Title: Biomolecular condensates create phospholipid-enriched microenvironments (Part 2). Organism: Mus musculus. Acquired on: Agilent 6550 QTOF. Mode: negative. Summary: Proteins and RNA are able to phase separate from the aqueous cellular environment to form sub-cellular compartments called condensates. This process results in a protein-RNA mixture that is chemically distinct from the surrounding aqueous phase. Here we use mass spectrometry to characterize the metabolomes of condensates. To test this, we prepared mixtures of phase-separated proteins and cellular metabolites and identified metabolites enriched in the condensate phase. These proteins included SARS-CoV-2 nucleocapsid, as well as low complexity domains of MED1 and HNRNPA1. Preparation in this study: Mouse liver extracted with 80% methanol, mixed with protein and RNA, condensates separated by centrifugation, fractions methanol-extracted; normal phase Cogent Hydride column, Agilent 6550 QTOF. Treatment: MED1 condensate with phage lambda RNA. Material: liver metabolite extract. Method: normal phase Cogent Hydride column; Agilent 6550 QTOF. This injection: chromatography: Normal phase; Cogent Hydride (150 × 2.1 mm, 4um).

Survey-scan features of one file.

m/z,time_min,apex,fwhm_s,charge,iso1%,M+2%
68.996,1.02,1.6e5,10,-,-,-
233.917,1.02,1.4e5,5,1,18,-
178.845,1.02,1.3e5,5,-,-,-
180.842,1.02,1.2e5,5,-,-,-
80.965,1.02,7.5e4,10,-,-,-
268.991,1.02,5.1e4,5,-,-,-
426.083,1.04,1.4e5,10,1,19,-
497.167,1.04,7.4e4,9,1,27,-
158.940,1.05,1.1e5,21,-,-,-
248.081,1.05,1.1e5,8,2,27,-
397.071,1.05,4.6e4,8,-,-,-
116.929,1.07,2.5e5,15,-,-,-
391.008,1.07,1.6e5,11,1,27,12
59.013,1.07,1.1e5,11,-,-,-
232.925,1.07,5.6e4,4,-,-,-
501.179,1.08,8.1e4,6,1,24,-
194.906,1.08,6.6e4,11,-,-,-
515.195,1.08,6.0e4,6,-,-,-
496.273,1.08,5.6e4,12,1,30,-
138.985,1.08,4.8e4,15,-,-,-
242.996,1.08,4.8e4,15,-,-,-
189.003,1.10,5.6e4,12,-,-,-
512.269,1.12,4.9e5,9,1,32,10
117.019,1.12,4.7e4,21,-,-,-
170.997,1.14,1.1e5,14,-,-,-
215.024,1.17,5.6e4,14,-,-,-
153.869,1.19,5.1e4,21,-,-,-
449.099,1.19,4.6e4,13,1,28,-
273.008,1.20,6.7e4,14,1,22,22
245.012,1.20,4.9e4,14,-,-,-
246.994,1.20,4.8e4,12,1,25,-
191.020,1.22,1.7e5,19,1,10,-
498.290,1.23,6.0e5,9,1,30,8
130.957,1.23,1.1e5,34,-,-,-
129.019,1.23,1.0e5,18,-,-,-
132.901,1.23,6.7e4,36,-,-,-
261.009,1.23,5.4e4,10,-,-,-
134.895,1.25,1.4e6,34,-,-,-
136.892,1.25,4.6e5,36,-,-,-
135.895,1.25,1.5e5,36,-,-,-
137.892,1.25,5.3e4,35,-,-,-
635.410,1.27,1.1e5,5,1,47,-
903.334,1.28,4.9e4,9,1,60,-
946.348,1.30,3.1e5,7,1,56,18
818.487,1.30,5.2e4,6,1,61,46
919.331,1.32,2.4e6,7,1,56,46
244.988,1.32,4.7e4,46,-,-,-
473.306,1.33,2.3e5,6,1,38,-
671.267,1.33,1.3e5,7,1,35,38
479.224,1.35,6.2e4,5,-,-,-
311.201,1.37,1.8e5,5,1,22,-
300.039,1.37,1.0e5,22,1,14,-
419.231,1.38,9.9e4,5,1,23,-
259.011,1.38,7.0e4,28,-,-,-
613.460,1.38,5.4e4,4,-,-,-
561.489,1.40,2.1e5,4,1,37,-
563.503,1.40,9.6e4,4,-,-,-
519.252,1.40,8.0e4,6,1,36,40
34.968,1.42,5.0e5,7,-,-,-
319.241,1.42,4.5e5,4,1,21,33
36.965,1.42,2.6e5,6,-,-,-
283.265,1.42,2.6e5,4,-,-,-
317.225,1.42,1.2e5,3,-,-,-
207.140,1.42,6.5e4,4,-,-,-
410.222,1.43,2.0e6,5,1,22,30
255.234,1.43,3.1e5,4,-,-,-
393.278,1.43,2.8e5,5,1,24,32
437.241,1.43,1.7e5,6,1,25,-
165.980,1.43,1.1e5,5,-,-,-
333.220,1.45,9.5e4,5,-,-,-
365.246,1.45,5.7e4,6,-,-,-
299.259,1.45,5.4e4,5,-,-,-
369.301,1.45,5.3e4,4,-,-,-
297.244,1.45,4.6e4,5,-,-,-
230.992,1.45,4.5e4,40,-,-,-
242.177,1.47,2.0e5,6,1,16,-
372.304,1.47,1.0e5,6,1,27,36
278.153,1.47,5.5e4,5,-,-,-
341.270,1.47,4.9e4,8,-,-,-
309.171,1.47,4.4e4,5,-,-,-
293.177,1.48,5.0e5,4,1,19,-
329.153,1.48,1.6e5,4,-,-,-
236.106,1.48,6.9e4,4,-,-,-
331.151,1.48,5.5e4,4,-,-,-
313.239,1.48,4.7e4,7,-,-,-
421.154,1.50,1.8e5,6,1,21,35
514.284,1.52,4.7e5,5,1,30,9
388.298,1.53,1.1e5,6,1,28,35
418.273,1.53,6.6e4,10,1,26,-
404.294,1.55,1.7e5,15,1,25,-
231.017,1.55,6.9e4,22,-,-,-
403.066,1.56,6.8e4,8,-,-,-
398.291,1.56,5.9e4,4,-,-,-
402.278,1.56,5.1e4,8,-,-,-
420.288,1.58,1.7e5,10,1,28,36
183.067,1.58,7.6e4,7,-,-,-
406.305,1.60,1.2e5,5,1,25,31
345.207,1.60,5.2e4,4,-,-,-
289.169,1.60,4.6e4,4,-,-,-
208.935,1.61,4.7e5,23,-,-,-
210.932,1.61,1.9e5,23,-,-,-
108.902,1.61,5.8e4,23,-,-,-
209.935,1.61,5.2e4,23,-,-,-
110.899,1.61,4.9e4,23,-,-,-
186.967,1.63,7.3e5,4,1,5,44
453.132,1.63,1.4e5,5,1,25,36
158.939,1.63,7.6e4,8,-,-,-
422.298,1.65,6.1e4,4,-,-,-
241.012,1.66,2.4e5,6,1,10,34
330.919,1.66,6.4e4,6,1,25,39
194.906,1.66,5.4e4,5,-,-,-
312.909,1.66,4.8e4,6,-,-,-
242.176,1.68,5.7e4,5,-,-,-
498.289,1.70,2.7e5,5,-,-,-
514.285,1.71,9.3e6,4,1,29,8
497.168,1.71,1.2e6,5,1,27,12
512.269,1.71,6.0e5,4,1,33,-
124.991,1.71,4.9e5,5,-,-,-
163.018,1.71,3.0e5,5,-,-,-
80.965,1.71,2.7e5,8,-,-,-
483.151,1.71,2.3e5,5,1,28,12
166.018,1.71,2.0e5,5,-,-,-
110.976,1.71,1.6e5,17,-,-,-
136.007,1.71,1.6e5,5,-,-,-
152.002,1.71,1.4e5,5,-,-,-
530.279,1.71,1.1e5,5,1,32,-
447.134,1.71,9.1e4,4,-,-,-
196.029,1.71,7.9e4,4,-,-,-
535.123,1.71,7.0e4,6,1,28,-
261.028,1.71,6.6e4,7,-,-,-
305.100,1.73,9.5e5,165,1,12,2
262.069,1.73,7.5e5,65,1,10,-
248.081,1.73,5.9e5,4,2,29,-
188.982,1.73,4.0e5,5,-,-,-
220.988,1.73,2.2e5,4,-,-,-
170.991,1.73,1.8e5,5,-,-,-
290.100,1.73,1.4e5,73,-,-,-
238.979,1.73,1.4e5,4,-,-,-
241.073,1.73,1.2e5,4,2,26,-
511.183,1.73,1.1e5,5,1,36,-
252.998,1.73,9.7e4,32,-,-,-
270.986,1.73,9.0e4,7,-,-,-
202.998,1.73,6.9e4,6,-,-,-
255.089,1.73,5.8e4,4,-,-,-
469.135,1.73,5.6e4,5,-,-,-
285.001,1.73,4.9e4,13,-,-,-
403.066,1.75,3.6e5,8,1,14,7
806.375,1.75,3.1e5,9,1,44,16
173.009,1.75,2.9e5,23,1,8,-
142.999,1.75,2.7e5,24,1,7,-
417.074,1.75,2.1e5,44,-,-,-
138.985,1.75,1.9e5,5,-,-,-
374.050,1.75,6.9e4,7,-,-,-
455.110,1.75,6.5e4,9,-,-,-
210.984,1.75,4.8e4,23,-,-,-
226.997,1.76,5.2e6,22,1,6,32
153.869,1.76,1.8e5,9,-,-,-
789.257,1.76,1.8e5,11,1,41,-
208.986,1.76,1.4e5,25,-,-,-
255.233,1.76,1.2e5,13,-,-,-
155.866,1.76,1.2e5,8,-,-,-
283.264,1.76,7.3e4,63,1,22,-
99.009,1.78,1.2e5,25,-,-,-
303.001,1.80,7.9e4,10,-,-,-
59.013,1.81,7.9e5,13,1,2,-
621.130,1.86,1.5e5,33,1,24,14
155.002,1.86,1.1e5,61,-,-,-
165.020,1.86,9.6e4,17,-,-,-
254.015,1.88,5.7e4,36,-,-,-
111.009,1.90,1.1e5,26,-,-,-
605.156,1.90,5.2e4,52,1,25,-
607.132,1.90,4.4e4,32,-,-,-
191.020,1.91,2.4e5,28,1,9,-
129.019,1.91,1.8e5,30,-,-,-
57.034,1.91,6.1e4,28,-,-,-
145.014,1.91,5.6e4,24,-,-,-
195.906,1.91,5.1e4,51,-,-,-
194.906,1.93,3.1e5,50,-,-,-
130.956,1.93,1.7e5,23,-,-,-
302.037,1.93,1.4e5,11,1,15,-
132.954,1.93,6.5e4,20,-,-,-
87.009,1.96,7.4e4,26,-,-,-
147.030,1.98,1.3e5,22,-,-,-
210.932,1.98,1.0e5,12,-,-,-
208.935,2.00,2.3e5,13,-,-,-
181.051,2.00,6.8e4,22,-,-,-
405.021,2.08,5.0e4,177,-,-,-
118.992,2.09,5.4e4,145,-,-,-
68.996,2.16,8.3e4,241,-,-,-
279.039,2.24,4.7e5,15,1,12,33
315.042,2.28,1.2e6,124,1,11,-
243.063,2.28,5.1e5,12,1,11,-
381.007,2.28,1.7e5,12,1,24,15
144.994,2.28,1.2e5,53,-,-,-
340.001,2.28,1.0e5,194,-,-,-
487.132,2.28,8.0e4,10,1,22,-
303.029,2.28,5.2e4,14,-,-,-
293.176,2.29,7.1e4,55,-,-,-
242.177,2.31,1.2e5,23,-,-,-
157.037,2.34,3.3e5,14,1,6,-
41.997,2.36,5.1e4,15,-,-,-
103.040,2.38,2.1e5,23,-,-,-
298.060,2.41,7.0e4,18,-,-,-
136.008,2.41,4.4e4,23,-,-,-
151.026,2.54,3.9e5,15,1,8,-
336.899,2.56,4.8e4,31,-,-,-
154.965,2.61,7.6e4,20,-,-,-
232.926,2.66,2.3e6,18,-,-,-
292.892,2.66,7.6e5,17,-,-,-
310.903,2.66,4.1e5,19,-,-,-
292.946,2.66,3.4e5,18,1,18,13
233.925,2.66,3.4e5,18,-,-,-
172.958,2.66,3.1e5,19,-,-,-
234.923,2.66,2.6e5,19,-,-,-
293.892,2.66,1.5e5,18,-,-,-
294.890,2.66,1.1e5,19,1,15,-
311.902,2.66,8.6e4,19,-,-,-
312.901,2.66,7.1e4,19,-,-,-
154.948,2.66,6.9e4,20,-,-,-
246.941,2.66,6.3e4,17,-,-,-
370.869,2.66,5.5e4,14,-,-,-
145.039,2.67,1.3e6,17,-,-,-
123.044,2.67,2.2e5,21,-,-,-
145.540,2.69,1.4e5,21,-,-,-
190.966,2.71,5.4e4,16,-,-,-
139.985,2.79,1.4e5,17,-,-,-
175.026,2.81,1.0e7,16,1,6,1
351.051,2.81,1.8e5,72,1,16,-
115.004,2.81,1.5e5,17,-,-,-
87.009,2.81,1.3e5,20,-,-,-
256.940,2.82,7.0e4,18,1,21,-
174.017,2.82,5.3e4,20,-,-,-
274.951,2.84,2.3e5,18,1,19,-
359.043,2.85,6.2e4,16,-,-,-
272.045,2.92,1.3e5,18,-,-,-
273.043,2.96,1.7e5,16,1,15,-
43.018,2.97,2.0e5,29,-,-,-
279.001,2.97,4.5e4,19,-,-,-
89.025,3.00,9.3e6,27,1,3,1
187.042,3.02,1.0e5,17,-,-,-
270.979,3.04,1.1e5,20,-,-,-
288.988,3.05,1.1e5,18,1,23,-
211.002,3.09,6.3e4,17,-,-,-
369.061,3.19,8.2e4,56,-,-,-
317.052,3.25,6.4e4,14,-,-,-
264.041,3.27,1.8e5,15,-,-,-
144.995,3.32,1.1e5,40,-,-,-
135.031,3.32,1.0e5,41,-,-,-
165.040,3.43,1.2e5,15,-,-,-
233.925,3.43,1.1e5,38,-,-,-
232.925,3.45,6.2e5,38,-,-,-
292.892,3.45,2.1e5,38,-,-,-
109.992,3.47,9.4e4,15,-,-,-
402.082,3.47,8.8e4,14,-,-,-
234.923,3.47,8.8e4,37,-,-,-
145.039,3.53,1.0e6,41,-,-,-
283.068,3.53,1.2e5,21,-,-,-
167.022,3.63,4.6e5,33,1,8,-
459.112,3.63,1.2e5,25,-,-,-
335.049,3.63,5.6e4,21,-,-,-
303.035,3.68,5.2e4,12,-,-,-
535.154,3.73,8.9e4,17,-,-,-
241.012,3.80,9.8e4,18,-,-,-
267.074,3.85,9.5e5,26,1,13,-
144.067,3.86,8.0e4,20,-,-,-
103.040,3.95,8.0e4,22,-,-,-
283.104,3.98,5.0e4,18,-,-,-
278.982,4.00,3.4e5,35,1,18,-
269.088,4.00,1.1e5,22,-,-,-
215.034,4.01,1.4e6,30,1,7,30
298.991,4.01,1.7e5,56,1,18,-
71.014,4.03,4.8e4,38,-,-,-
317.002,4.03,4.6e4,68,-,-,-
242.052,4.05,6.8e4,25,-,-,-
34.968,4.05,5.7e4,42,-,-,-
152.997,4.05,5.1e4,23,-,-,-
113.025,4.06,1.6e5,41,-,-,-
329.040,4.08,2.9e5,66,-,-,-
61.988,4.08,1.7e5,40,-,-,-
280.981,4.08,1.3e5,54,-,-,-
101.024,4.08,6.1e4,40,-,-,-
179.057,4.10,6.1e5,43,1,8,-
359.120,4.10,1.4e5,39,-,-,-
235.070,4.10,1.4e5,48,2,23,-
313.065,4.10,9.9e4,73,-,-,-
367.106,4.10,6.6e4,26,-,-,-
143.035,4.10,6.3e4,46,-,-,-
358.957,4.10,5.5e4,30,-,-,-
148.992,4.11,4.8e4,67,-,-,-
119.035,4.13,9.1e4,47,-,-,-
161.046,4.15,9.3e4,44,-,-,-
289.272,4.20,5.4e4,12,-,-,-
221.012,4.23,4.6e4,70,-,-,-
195.052,4.41,1.5e6,30,-,-,-
196.055,4.46,9.3e4,30,-,-,-
211.022,4.61,5.3e4,18,-,-,-
392.011,4.67,1.8e5,184,-,-,-
135.030,4.67,5.9e4,29,-,-,-
118.992,4.74,4.5e4,88,-,-,-
389.014,4.76,4.7e4,201,-,-,-
116.929,4.79,5.5e5,206,-,-,-
117.929,4.82,7.0e4,202,-,-,-
94.994,4.86,1.0e5,73,-,-,-
310.902,4.86,7.5e4,43,-,-,-
393.011,4.86,6.0e4,189,-,-,-
194.906,4.87,1.8e5,66,-,-,-
158.940,4.87,6.6e4,226,-,-,-
391.009,4.89,7.9e5,184,-,-,-
292.892,4.89,1.5e5,37,-,-,-
289.281,4.92,4.7e4,21,-,-,-
233.925,4.94,9.0e4,56,-,-,-
292.946,4.94,8.8e4,53,-,-,-
234.923,4.94,7.3e4,56,-,-,-
232.925,4.97,5.1e5,56,-,-,-
187.073,5.01,4.4e4,167,-,-,-
125.001,5.19,1.7e5,17,-,-,-
286.061,5.22,6.6e6,15,1,8,5
578.152,5.22,1.1e6,16,1,20,9
166.019,5.22,6.5e5,16,-,-,-
573.128,5.22,1.7e5,13,1,21,-
145.039,5.35,1.8e6,66,1,2,-
145.540,5.35,1.9e5,69,-,-,-
115.921,5.37,1.7e5,142,-,-,-
123.044,5.39,2.8e5,71,-,-,-
158.106,5.39,5.0e4,69,-,-,-
132.924,5.40,4.7e4,135,-,-,-
605.156,5.49,4.9e4,73,-,-,-
100.934,5.52,7.0e4,138,-,-,-
130.945,5.57,1.1e5,138,-,-,-
621.130,5.80,1.3e5,74,-,-,-
289.277,5.96,6.0e4,7,-,-,-
170.991,6.10,5.7e4,68,-,-,-
306.041,6.15,4.9e4,36,-,-,-
152.987,6.51,3.1e5,9,-,-,-
138.985,6.58,1.1e5,32,-,-,-
124.008,6.66,1.1e6,11,1,3,5
791.142,6.66,1.0e5,14,1,27,-
916.156,6.66,8.4e4,12,-,-,-
249.022,6.66,8.3e4,9,-,-,-
1041.171,6.66,4.9e4,9,-,-,-
416.099,6.68,6.9e5,17,1,16,7
666.127,6.68,6.1e4,15,-,-,-
152.987,6.84,1.5e5,17,-,-,-
289.289,6.86,6.8e4,8,-,-,-
289.433,6.91,4.5e4,6,-,-,-
289.288,7.01,7.0e4,9,-,-,-
245.044,7.07,1.5e5,10,-,-,-
135.030,7.07,8.3e4,18,-,-,-
305.045,7.07,7.3e4,29,-,-,-
537.134,7.09,2.8e5,10,1,19,-
289.283,7.21,7.0e4,9,-,-,-
405.028,7.24,6.7e4,52,-,-,-
112.938,7.27,1.3e5,50,-,-,-
578.151,7.44,7.7e4,26,-,-,-
286.061,7.45,8.6e4,27,-,-,-
335.049,7.54,8.9e5,9,1,11,-
315.042,7.54,3.2e5,12,1,12,-
161.021,7.55,5.6e5,10,1,6,-
117.031,7.55,8.2e4,10,-,-,-
73.041,7.55,5.7e4,8,-,-,-
247.094,7.83,1.5e5,310,-,-,-
291.086,7.85,2.4e7,366,1,19,3
273.073,7.85,1.1e5,340,-,-,-
606.075,8.05,3.7e5,22,1,20,-
565.048,8.20,2.9e5,29,1,19,-
164.072,8.21,1.1e5,8,-,-,-
302.534,8.21,5.0e4,23,-,-,-
621.130,8.25,1.4e5,118,-,-,-
333.056,8.27,1.6e5,5,-,-,-
625.148,8.27,4.7e4,6,-,-,-
180.067,8.31,1.1e5,8,-,-,-
605.156,8.31,6.1e4,116,-,-,-
351.050,8.36,2.2e5,64,-,-,-
369.061,8.36,1.6e5,65,-,-,-
572.080,8.41,3.3e5,15,1,19,-
560.140,8.41,5.0e4,6,-,-,-
160.026,8.45,1.4e6,8,1,7,-
145.039,8.45,2.4e5,66,-,-,-
116.036,8.45,9.0e4,8,-,-,-
123.044,8.45,4.9e4,66,-,-,-
174.041,8.50,4.0e5,10,1,7,-
348.088,8.51,5.2e5,7,1,16,-
171.067,8.53,1.8e5,18,-,-,-
190.036,8.53,4.8e4,6,-,-,-
664.117,8.56,1.8e5,18,1,26,-
133.015,8.60,3.6e6,7,1,4,1
115.004,8.60,1.7e5,7,-,-,-
236.989,8.60,1.0e5,9,-,-,-
130.088,8.61,3.4e5,7,1,7,-
225.008,8.64,4.8e4,6,-,-,-
147.030,8.68,5.4e5,7,-,-,-
88.988,8.68,1.6e5,16,-,-,-
129.019,8.68,6.5e4,7,-,-,-
288.951,8.70,4.8e4,13,-,-,-
194.906,8.71,1.6e5,87,-,-,-
273.083,8.78,6.9e4,6,-,-,-
117.020,8.79,1.5e6,10,1,5,-
272.089,8.79,4.4e5,12,-,-,-
73.029,8.79,7.6e4,11,-,-,-
130.088,8.81,1.8e5,9,-,-,-
